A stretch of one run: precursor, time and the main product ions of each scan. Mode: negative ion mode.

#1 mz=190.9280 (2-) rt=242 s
{162.893;12, 146.938;318, 102.948;999, 87.924;37, 58.958;89}

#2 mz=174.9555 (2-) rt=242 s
{174.956;109, 146.960;999, 130.874;11, 118.965;190, 116.927;34, 54.633;19, 54.630;14}

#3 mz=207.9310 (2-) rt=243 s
{179.936;226, 123.945;79, 118.943;41, 106.943;41, 105.935;102, 104.927;108, 103.919;999, 88.932;78, 87.924;847, 61.987;105}

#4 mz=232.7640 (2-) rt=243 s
{232.764;335, 188.941;28, 164.956;30, 164.927;88, 136.932;36, 134.864;999, 132.867;718, 96.969;75, 96.959;31, 83.441;31}

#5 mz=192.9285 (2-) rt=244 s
{164.895;42, 148.900;34, 146.923;298, 130.939;80, 106.927;19, 105.920;40, 104.946;21, 102.932;400, 90.932;999, 89.925;51}

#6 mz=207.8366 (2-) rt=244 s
{179.935;260, 163.846;269, 162.838;265, 159.859;98, 127.869;765, 125.872;414, 104.927;107, 103.919;999, 88.932;106, 87.924;887}

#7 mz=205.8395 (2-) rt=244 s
{205.839;34, 161.849;245, 160.841;242, 157.862;149, 125.872;999, 123.877;21, 101.924;60, 85.929;38, 60.419;23, 60.415;19}

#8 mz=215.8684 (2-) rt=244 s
{218.874;49, 200.864;20, 170.871;27, 157.862;175, 126.880;52, 125.872;999, 122.893;12, 78.958;11, 60.418;25, 60.414;12}

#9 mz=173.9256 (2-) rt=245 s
{146.960;89, 129.935;81, 116.927;999, 115.920;624, 101.940;63, 100.933;437, 99.925;933, 92.169;24, 85.945;217, 63.525;22}

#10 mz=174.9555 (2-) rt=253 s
{174.956;98, 146.960;999, 118.965;194, 117.927;17, 116.928;94, 100.925;26, 99.925;15}

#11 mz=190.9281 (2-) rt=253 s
{175.923;27, 162.893;70, 146.938;298, 146.897;54, 111.007;13, 102.948;999, 87.924;33, 70.350;27, 70.346;14, 58.958;65}

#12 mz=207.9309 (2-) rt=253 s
{179.936;250, 145.930;138, 118.943;62, 106.943;62, 105.935;68, 104.927;119, 103.919;956, 101.940;95, 88.932;115, 87.924;999}

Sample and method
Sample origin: Homo sapiens
Acquired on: Thermo Q Exactive HF hybrid Orbitrap
Clinical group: no peanut allergy
Material: stool
Method: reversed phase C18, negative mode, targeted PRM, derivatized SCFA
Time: mid-childhood
Sample: chromatography: Reversed phase; Acquity BEH C18 (150 x 2mm, 1.7um); treatment: control_mid-childhood
Title: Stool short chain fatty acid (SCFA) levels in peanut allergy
